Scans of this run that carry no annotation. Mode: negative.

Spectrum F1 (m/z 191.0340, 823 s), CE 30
masses: [58.9931, 102.9473, 103.9190, 105.0158, 111.0075, 129.0198, 130.0154, 146.9373, 170.9865]
heights: [20, 100, 5, 8, 6, 6, 13, 31, 9]

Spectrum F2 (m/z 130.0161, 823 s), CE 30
masses: [64.1185, 68.1551]
heights: [99, 100]

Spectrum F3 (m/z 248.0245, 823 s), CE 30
masses: [102.0036, 102.9997, 130.0166, 131.0119, 156.0123, 173.0270, 174.0242, 175.0192, 176.9971, 183.9993, 188.9969, 201.0215, 202.0196, 203.0145, 206.9874, 217.0355, 218.0307, 219.0266, 220.0295, 221.0266, 226.9918, 228.9901]
heights: [8, 12, 19, 18, 7, 16, 86, 65, 6, 7, 7, 25, 100, 68, 9, 29, 85, 48, 16, 7, 10, 15]

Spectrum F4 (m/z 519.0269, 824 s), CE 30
masses: [68.9943, 70.9726, 83.9527, 314.9894, 328.9814, 330.9827, 334.9927, 348.9913, 354.9982, 375.0031, 395.0147, 398.9837, 412.9861, 438.9983]
heights: [12, 22, 10, 36, 18, 13, 100, 12, 92, 43, 18, 23, 13, 12]

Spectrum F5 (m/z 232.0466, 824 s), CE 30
masses: [72.9479, 86.0085, 87.0049, 99.9243, 100.0248, 101.0209, 102.0035, 103.0007, 115.9193, 116.9945, 117.8842, 125.0587, 131.0123, 133.0440, 144.9225, 187.8708, 200.0221, 204.9881, 210.9992, 212.9960, 214.0346, 232.0474]
heights: [1, 3, 4, 2, 1, 4, 6, 1, 2, 1, 1, 1, 1, 1, 1, 1, 1, 2, 1, 1, 1, 100]

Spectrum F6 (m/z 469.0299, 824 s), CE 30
masses: [73.9642, 111.0052, 118.0933, 144.9490, 150.8135, 278.9842, 284.9969, 298.9966, 305.0041, 316.9817, 325.0089, 328.9871, 340.9815, 344.9819, 348.9913, 350.1505, 368.9807, 388.9861, 448.9984]
heights: [9, 14, 10, 10, 10, 22, 55, 13, 100, 18, 48, 11, 17, 33, 16, 15, 15, 18, 19]

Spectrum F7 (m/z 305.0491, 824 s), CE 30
masses: [130.0165, 131.0123, 173.0271, 174.0242, 175.0193, 216.9904, 243.0307, 244.0290, 244.9825, 261.0433, 262.0387, 264.9910, 284.9979, 286.0419, 287.0392, 288.0336]
heights: [15, 10, 36, 100, 44, 5, 8, 10, 12, 12, 14, 15, 7, 8, 49, 42]

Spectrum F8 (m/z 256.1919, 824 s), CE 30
masses: [92.9938, 170.9857, 195.1753, 212.2021, 216.9904, 236.9968, 238.1813, 239.1643, 240.1706, 256.1918]
heights: [2, 2, 15, 2, 4, 2, 3, 34, 3, 100]

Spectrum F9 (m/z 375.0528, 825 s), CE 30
masses: [94.9955, 96.9909, 105.0158, 133.0125, 155.0133, 173.0248, 175.0194, 231.0114, 251.0169, 266.9838, 294.9820, 306.9796, 309.0406, 310.0428, 311.0395, 314.9845, 329.0491, 330.0480, 334.9824, 354.9797, 357.0434, 358.0373]
heights: [4, 25, 6, 12, 34, 5, 47, 43, 10, 6, 13, 8, 71, 10, 8, 22, 100, 12, 11, 25, 10, 5]

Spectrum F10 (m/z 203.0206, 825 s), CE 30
masses: [129.0199, 130.0166, 157.0152, 158.0108]
heights: [7, 20, 34, 100]

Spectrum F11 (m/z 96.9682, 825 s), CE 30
masses: [78.9574, 79.9556]
heights: [100, 6]

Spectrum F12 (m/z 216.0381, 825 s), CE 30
masses: [59.0120, 85.0125, 86.0085, 87.0051, 111.0075, 112.8403, 130.0153, 143.0348, 152.9959, 166.9917, 171.0308, 171.1385, 176.9971, 194.9862, 197.0032, 198.0274, 199.0250, 216.0385]
heights: [1, 3, 11, 3, 2, 1, 1, 2, 2, 1, 6, 2, 2, 2, 2, 2, 3, 100]

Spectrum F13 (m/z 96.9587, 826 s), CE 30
masses: [70.3109, 78.9574, 79.9556, 96.9584]
heights: [5, 87, 5, 100]

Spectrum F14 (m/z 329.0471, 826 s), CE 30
masses: [94.9955, 96.9911, 105.0160, 131.0159, 133.0112, 135.0079, 152.9825, 155.0128, 173.0242, 175.0209, 211.0048, 231.0116, 232.0135, 251.0166, 289.0344, 309.0418, 310.0435, 311.0411, 329.0436]
heights: [14, 63, 23, 9, 17, 5, 21, 79, 6, 50, 29, 100, 8, 6, 17, 55, 6, 5, 21]

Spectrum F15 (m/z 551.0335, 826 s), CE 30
masses: [72.9467, 193.1706, 255.0830, 326.9870, 340.9815, 346.9956, 366.9978, 387.0072, 390.9804, 406.9707, 410.9873, 430.9957, 547.2681]
heights: [12, 12, 12, 17, 26, 88, 100, 41, 15, 20, 18, 15, 14]

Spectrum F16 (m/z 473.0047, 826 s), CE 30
masses: [105.9954, 269.2910, 278.9842, 298.9917, 326.9870, 328.9808, 348.9910, 352.9892, 364.9865, 368.9942, 373.0067, 392.9825, 412.9940, 432.9885]
heights: [6, 7, 8, 9, 11, 100, 50, 12, 8, 11, 7, 27, 11, 7]

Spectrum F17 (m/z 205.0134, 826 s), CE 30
masses: [130.0167, 131.0123, 158.0109, 159.0083]
heights: [11, 24, 38, 100]

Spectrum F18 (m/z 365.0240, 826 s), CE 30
masses: [112.9837, 175.0193, 186.9970, 221.0048, 228.9901, 233.0431, 260.9957, 264.9883, 276.9927, 278.9842, 284.9979, 305.0047, 309.0407, 316.9817, 324.9939, 329.0493, 344.9819]
heights: [26, 27, 20, 29, 34, 24, 46, 28, 36, 27, 64, 39, 44, 33, 35, 85, 100]

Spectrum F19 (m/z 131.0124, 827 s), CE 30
masses: [86.2230, 105.8796]
heights: [97, 100]

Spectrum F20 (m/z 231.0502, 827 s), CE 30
masses: [52.9868, 58.0408, 70.0154, 86.0085, 87.0052, 99.9243, 115.9193, 123.9951, 152.9833, 163.0037, 182.9855, 187.9416, 190.9915, 211.0022, 214.0347, 231.0516]
heights: [1, 2, 8, 6, 5, 4, 5, 1, 10, 4, 2, 2, 6, 6, 2, 100]

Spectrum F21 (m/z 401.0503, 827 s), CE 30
masses: [71.9825, 237.0141, 244.9866, 248.9960, 257.0223, 266.9879, 272.9964, 276.9883, 280.9838, 294.9820, 296.9962, 300.9926, 314.9894, 316.9817, 320.9952, 340.9823, 352.9892, 357.0434, 360.9900, 380.9868, 383.0360, 384.0348]
heights: [12, 14, 12, 14, 10, 15, 19, 15, 9, 20, 16, 27, 15, 20, 33, 100, 11, 20, 53, 36, 39, 12]

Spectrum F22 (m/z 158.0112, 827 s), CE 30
masses: [92.9947, 102.9878, 114.9875, 129.0193, 130.0165, 131.0122, 158.0107]
heights: [4, 7, 11, 11, 91, 100, 21]

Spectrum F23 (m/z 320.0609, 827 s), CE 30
masses: [130.0167, 131.0123, 145.0285, 174.0241, 175.0193, 188.0394, 189.0347, 204.9881, 236.9968, 254.9865, 258.9995, 260.9957, 276.0550, 278.9853, 281.0017, 287.0396, 288.0338, 289.0333, 298.9917, 300.9926, 302.0493, 303.0487]
heights: [22, 35, 22, 100, 98, 48, 54, 31, 21, 45, 22, 25, 18, 54, 36, 19, 37, 20, 36, 41, 92, 25]

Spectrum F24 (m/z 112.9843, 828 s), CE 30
masses: [68.9943, 112.9848]
heights: [100, 4]

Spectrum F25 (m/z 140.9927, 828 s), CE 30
masses: [58.0933, 71.2633, 72.9491, 98.9388]
heights: [100, 94, 100, 97]

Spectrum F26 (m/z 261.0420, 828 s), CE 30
masses: [129.0198, 130.0166, 131.0123, 217.0356, 218.0307, 243.0305, 244.0289, 261.0430]
heights: [25, 100, 63, 16, 24, 9, 9, 9]

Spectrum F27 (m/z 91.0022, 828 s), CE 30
masses: [54.5853, 68.6299, 71.2353, 78.8304]
heights: [43, 39, 100, 41]

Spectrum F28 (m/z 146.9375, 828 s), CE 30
masses: [102.9472, 108.9229]
heights: [100, 100]

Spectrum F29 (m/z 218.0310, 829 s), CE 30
masses: [86.0085, 87.0052, 131.0123, 144.0314, 145.0284, 172.0273, 173.0244, 200.0197, 201.0159, 218.0310]
heights: [4, 5, 1, 1, 2, 5, 5, 2, 1, 100]

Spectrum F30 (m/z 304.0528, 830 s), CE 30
masses: [129.0198, 130.0152, 131.0123, 144.0330, 145.0285, 154.9915, 172.0296, 173.0269, 174.0243, 175.0195, 216.9904, 220.9830, 243.0308, 244.9830, 260.0464, 261.0428, 262.0386, 264.9881, 282.9779, 284.9979, 286.0415, 287.0392]
heights: [10, 21, 11, 6, 7, 7, 16, 94, 100, 26, 16, 8, 13, 12, 6, 19, 8, 20, 8, 13, 48, 67]

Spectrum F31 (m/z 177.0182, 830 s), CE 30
masses: [74.0342, 85.8906, 89.0791, 92.9939, 101.1298, 113.0008, 115.0202, 131.0134, 132.0121, 141.8673, 145.0301, 147.0083, 177.0173]
heights: [10, 9, 12, 94, 9, 100, 13, 70, 82, 14, 11, 11, 58]

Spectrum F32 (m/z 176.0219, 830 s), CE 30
masses: [92.9949, 113.0009, 118.9648, 130.0167, 131.0137, 146.9609, 147.9630, 154.9915, 160.9758, 176.0206]
heights: [16, 15, 13, 9, 7, 100, 7, 4, 9, 10]

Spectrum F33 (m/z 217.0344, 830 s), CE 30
masses: [71.0469, 85.0125, 86.0085, 87.0051, 131.0123, 143.0348, 144.0318, 171.0303, 172.0271, 197.0032, 199.0223, 200.0190, 217.0329]
heights: [1, 1, 7, 7, 1, 1, 2, 2, 9, 1, 2, 3, 100]

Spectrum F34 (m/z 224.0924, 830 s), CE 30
masses: [177.0150, 187.8708, 194.0829, 202.9929, 204.9883, 222.0773, 224.0939]
heights: [1, 1, 1, 1, 6, 3, 100]

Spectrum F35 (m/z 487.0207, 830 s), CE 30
masses: [69.9460, 93.1267, 131.0123, 266.9838, 302.9837, 316.9817, 322.9908, 340.9815, 342.9980, 363.0042, 366.9855, 386.9927, 406.9785, 426.9758, 446.9927, 487.0165]
heights: [33, 7, 9, 8, 28, 18, 100, 10, 47, 19, 7, 11, 10, 15, 10, 8]

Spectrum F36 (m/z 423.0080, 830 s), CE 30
masses: [204.8657, 216.9359, 271.0051, 277.7727, 278.9836, 298.9911, 307.7821, 314.9894, 316.9817, 318.9987, 342.9850, 362.9911, 382.9947, 402.9820]
heights: [11, 12, 11, 11, 55, 100, 12, 11, 18, 25, 26, 20, 32, 13]

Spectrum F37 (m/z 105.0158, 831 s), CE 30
masses: [66.9721, 70.4329]
heights: [23, 100]

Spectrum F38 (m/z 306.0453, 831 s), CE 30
masses: [130.0163, 131.0121, 173.0264, 174.0240, 175.0191, 218.0310, 243.0308, 244.0283, 245.0230, 261.0437, 262.0376, 263.0340, 264.9883, 266.9864, 287.0386, 288.0332, 289.0319]
heights: [13, 17, 13, 98, 100, 5, 6, 15, 6, 6, 18, 8, 7, 23, 24, 64, 22]

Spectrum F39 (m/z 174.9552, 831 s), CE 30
masses: [118.9646, 146.9608, 154.9915, 160.9754, 174.9553]
heights: [9, 100, 5, 8, 11]

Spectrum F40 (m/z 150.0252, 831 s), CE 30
masses: [104.0196, 105.0158, 122.9514, 130.0153, 131.0122]
heights: [67, 100, 8, 60, 81]

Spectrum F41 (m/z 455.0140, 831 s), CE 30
masses: [67.0163, 93.0900, 111.8621, 112.9848, 290.9847, 304.9845, 310.9919, 326.9870, 328.9871, 330.9985, 334.9940, 346.9963, 354.9854, 374.9893, 394.9775, 414.9834, 434.9866]
heights: [11, 11, 10, 11, 74, 21, 100, 16, 34, 78, 19, 19, 39, 13, 25, 36, 22]

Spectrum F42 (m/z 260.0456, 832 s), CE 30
masses: [128.0235, 129.0198, 130.0167, 131.0123, 216.0385, 217.0327, 218.0310, 242.0346, 243.0306, 260.0462]
heights: [5, 64, 100, 28, 10, 28, 12, 8, 13, 9]

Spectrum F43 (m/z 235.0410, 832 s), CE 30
masses: [51.9366, 87.0044, 89.0042, 102.0036, 102.9997, 104.0196, 105.0158, 131.0123, 141.8817, 150.9999, 159.0084, 159.9924, 173.0270, 174.0243, 188.0394, 189.0354, 191.0141, 194.9862, 206.9874, 214.9949, 217.0358, 218.0308]
heights: [5, 5, 10, 17, 100, 8, 6, 15, 5, 8, 17, 5, 7, 17, 17, 31, 5, 18, 6, 34, 37, 61]

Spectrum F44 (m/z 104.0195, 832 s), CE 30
masses: [50.4336, 72.1304, 89.3516]
heights: [54, 100, 57]

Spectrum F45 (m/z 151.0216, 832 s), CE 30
masses: [52.9444, 66.9757, 104.0196, 105.0158, 130.0153, 131.0121, 151.0193]
heights: [6, 6, 19, 100, 11, 53, 9]

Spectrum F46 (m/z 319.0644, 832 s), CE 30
masses: [129.0198, 130.0167, 131.0123, 173.0270, 174.0242, 175.0193, 182.9855, 188.0394, 189.0363, 202.9929, 204.9881, 214.9942, 232.9824, 238.9923, 254.9865, 258.9995, 278.9861, 287.0396, 290.9867, 298.9953, 301.0510, 302.0504]
heights: [16, 19, 24, 22, 90, 50, 33, 40, 17, 25, 22, 32, 28, 23, 18, 29, 100, 30, 24, 76, 55, 35]

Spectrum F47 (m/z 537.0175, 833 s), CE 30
masses: [112.9848, 122.8609, 158.8658, 298.9966, 352.9824, 372.9921, 392.9935, 410.6871, 412.9940, 436.9899]
heights: [8, 7, 9, 9, 100, 85, 43, 9, 11, 11]

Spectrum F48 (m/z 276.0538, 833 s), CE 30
masses: [129.0198, 130.0166, 131.0123, 144.0314, 145.0284, 192.9877, 231.0513, 232.0472, 233.0430, 244.0289, 258.0414, 276.0549]
heights: [8, 69, 100, 38, 47, 6, 7, 27, 15, 6, 9, 10]

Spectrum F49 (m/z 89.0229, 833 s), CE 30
masses: [61.9122, 69.8933, 89.0233]
heights: [9, 31, 100]

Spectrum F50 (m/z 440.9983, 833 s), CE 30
masses: [61.0263, 182.8143, 208.0991, 266.9879, 273.0178, 292.9838, 304.9845, 309.8824, 312.9893, 314.9841, 316.9805, 336.9869, 340.9875, 352.9892, 354.9790, 360.9921, 372.9452, 380.9836, 397.1083, 397.3634, 400.9868, 420.9894]
heights: [7, 8, 8, 15, 10, 10, 8, 8, 12, 11, 100, 38, 24, 12, 10, 13, 8, 23, 58, 9, 14, 7]

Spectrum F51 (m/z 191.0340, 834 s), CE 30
masses: [58.9932, 70.0043, 87.9238, 102.9472, 103.9190, 105.0158, 111.0075, 130.0164, 131.0123, 146.9372, 170.9857]
heights: [21, 6, 5, 100, 4, 7, 5, 15, 4, 37, 9]

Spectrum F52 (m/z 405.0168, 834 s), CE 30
masses: [70.0518, 107.8876, 186.8709, 240.9882, 254.9865, 260.9955, 264.2900, 276.9883, 278.9842, 281.0014, 294.9820, 301.0125, 316.9817, 324.9884, 344.9819, 364.9865, 384.9931]
heights: [86, 14, 14, 22, 33, 75, 13, 17, 53, 100, 15, 24, 28, 39, 77, 70, 47]

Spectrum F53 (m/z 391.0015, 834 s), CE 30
masses: [73.0283, 136.9898, 168.9887, 266.9879, 286.9919, 304.9845, 330.9827, 350.9910, 370.9923]
heights: [19, 21, 12, 100, 56, 41, 46, 40, 45]

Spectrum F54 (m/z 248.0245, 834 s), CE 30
masses: [87.0052, 102.0036, 102.9997, 112.9837, 130.0156, 131.0122, 156.0123, 173.0270, 174.0243, 175.0192, 176.9971, 201.0226, 202.0198, 203.0149, 206.9874, 217.0333, 218.0312, 219.0269, 220.0295, 221.0266, 226.9918, 228.9901]
heights: [6, 5, 9, 7, 17, 28, 7, 17, 78, 52, 7, 19, 100, 77, 5, 26, 92, 55, 13, 9, 12, 22]

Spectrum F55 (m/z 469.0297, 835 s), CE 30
masses: [71.0094, 73.0715, 84.0973, 112.9837, 206.0641, 278.9886, 284.9964, 305.0051, 316.9817, 322.9915, 325.0106, 340.9875, 342.9850, 344.9758, 348.9913, 364.9865, 368.9807, 388.9934, 408.9873, 448.9893]
heights: [13, 14, 14, 14, 14, 37, 67, 100, 20, 16, 53, 16, 17, 47, 20, 28, 30, 28, 14, 17]

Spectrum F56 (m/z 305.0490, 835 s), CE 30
masses: [129.0198, 130.0154, 131.0126, 173.0273, 174.0244, 175.0194, 217.0359, 220.9830, 243.0308, 244.0258, 244.9830, 261.0441, 262.0391, 264.9905, 285.0002, 286.0416, 287.0392, 288.0334]
heights: [5, 15, 13, 40, 100, 49, 4, 5, 5, 10, 8, 12, 15, 14, 10, 11, 46, 40]

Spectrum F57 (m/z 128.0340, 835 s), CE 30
masses: [51.9846, 69.1298, 69.7075, 70.1462, 97.7153, 113.8003, 114.6385, 128.0344]
heights: [19, 22, 100, 17, 45, 19, 18, 44]

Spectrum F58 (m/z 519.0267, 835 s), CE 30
masses: [68.9943, 73.0283, 75.0438, 112.9848, 133.0614, 149.0116, 152.0206, 179.0085, 180.0124, 202.2270, 274.9189, 314.9841, 328.9814, 334.9935, 338.1625, 354.9988, 371.1472, 372.1472, 375.0031, 409.8910, 438.9896, 458.9894]
heights: [6, 10, 17, 7, 5, 6, 6, 100, 11, 5, 5, 17, 12, 57, 6, 41, 71, 7, 19, 7, 9, 8]

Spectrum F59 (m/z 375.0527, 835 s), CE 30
masses: [71.9616, 96.9911, 105.0169, 133.0105, 155.0132, 173.0248, 175.0193, 231.0112, 244.0257, 251.0169, 266.9879, 290.9820, 294.9820, 309.0403, 311.0342, 314.9847, 329.0486, 330.0480, 334.9864, 354.9798, 356.0472, 357.0434]
heights: [8, 22, 10, 11, 48, 8, 53, 42, 9, 8, 13, 6, 17, 78, 12, 36, 100, 13, 24, 45, 6, 13]

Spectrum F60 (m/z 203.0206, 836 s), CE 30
masses: [129.0198, 130.0166, 157.0152, 158.0108]
heights: [8, 20, 34, 100]

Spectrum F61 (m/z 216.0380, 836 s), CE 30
masses: [72.0259, 72.9455, 85.0125, 86.0085, 87.0051, 97.9659, 129.0198, 130.0167, 143.0348, 152.9959, 171.0302, 176.9971, 197.0032, 198.0274, 199.0223, 206.0781, 216.0385]
heights: [1, 1, 3, 11, 5, 1, 1, 1, 3, 3, 7, 2, 2, 2, 5, 1, 100]

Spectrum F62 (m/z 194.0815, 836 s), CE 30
masses: [92.9275, 113.1388, 130.0149, 130.9911, 133.0076, 154.9915, 162.8380, 174.0243, 174.9995, 176.0184, 177.0150, 194.0804]
heights: [1, 1, 3, 11, 1, 1, 1, 1, 1, 2, 1, 100]

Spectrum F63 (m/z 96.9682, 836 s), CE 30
masses: [78.9574, 79.9556]
heights: [100, 7]

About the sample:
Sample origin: Homo sapiens
Mass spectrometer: Agilent 6545 QTOF
Run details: extract: 80% methanol; strain: MDA-MB-231; material: breast cancer cells; genotype: KDM2B knockdown (shKDM2B); chromatography: Reversed phase; Agilent InfityLab Poroshell 120 SB-C18 (100 x 2.1mm, 2.7um)
Dataset: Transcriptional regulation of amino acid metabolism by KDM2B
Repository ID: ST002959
